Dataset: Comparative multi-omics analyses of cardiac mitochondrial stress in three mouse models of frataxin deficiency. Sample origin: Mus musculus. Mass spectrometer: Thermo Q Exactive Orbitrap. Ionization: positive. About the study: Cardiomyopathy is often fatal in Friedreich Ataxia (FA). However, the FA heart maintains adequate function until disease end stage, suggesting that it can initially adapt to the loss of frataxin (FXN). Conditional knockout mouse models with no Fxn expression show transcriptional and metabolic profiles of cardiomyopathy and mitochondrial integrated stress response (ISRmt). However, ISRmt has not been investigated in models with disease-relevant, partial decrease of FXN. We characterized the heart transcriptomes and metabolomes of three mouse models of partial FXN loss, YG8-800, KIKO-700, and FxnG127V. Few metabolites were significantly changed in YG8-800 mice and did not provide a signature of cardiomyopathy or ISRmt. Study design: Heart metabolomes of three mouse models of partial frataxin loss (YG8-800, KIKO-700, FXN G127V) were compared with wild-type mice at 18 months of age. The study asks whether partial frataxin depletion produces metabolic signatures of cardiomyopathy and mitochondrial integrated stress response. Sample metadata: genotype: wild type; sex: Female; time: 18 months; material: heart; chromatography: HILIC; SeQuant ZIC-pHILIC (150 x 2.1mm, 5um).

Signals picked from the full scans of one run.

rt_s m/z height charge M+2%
658 261.144 1.4e7 1 1
658 399.144 5.1e6 1 4
658 118.086 2.1e6 - -
658 426.047 6.2e5 - -
660 106.050 3.8e6 1 -
661 559.158 1.5e6 1 6
662 113.071 1.0e6 - -
662 200.103 6.2e5 - -
662 177.100 5.8e5 - -
663 176.103 5.6e7 1 1
663 159.076 1.6e7 1 1
667 348.070 1.7e8 1 2
667 666.132 6.2e6 1 6
667 148.080 5.5e5 - -
668 695.133 8.3e6 1 6
668 184.064 9.3e5 - -
668 370.052 9.1e5 1 -
668 260.135 8.6e5 - -
668 184.081 5.9e5 - -
669 136.062 7.7e6 1 -
669 531.136 5.4e6 1 4
670 184.073 1.5e8 1 1
670 83.060 5.6e6 - -
672 185.071 5.4e5 - -
673 83.060 4.6e6 - -
675 379.128 3.4e6 1 5
675 367.139 1.3e6 1 -
676 114.091 1.8e6 - -
676 655.154 1.2e6 1 6
677 262.050 8.5e5 - -
677 491.157 7.9e5 1 -
679 308.091 7.5e7 1 4
679 245.113 2.6e6 1 -
679 88.112 1.8e6 - -
679 179.048 6.8e5 - -
681 136.097 1.5e6 - -
681 326.108 5.4e5 1 -
682 118.086 1.9e6 - -
682 615.175 1.4e6 1 11
685 84.044 2.0e6 - -
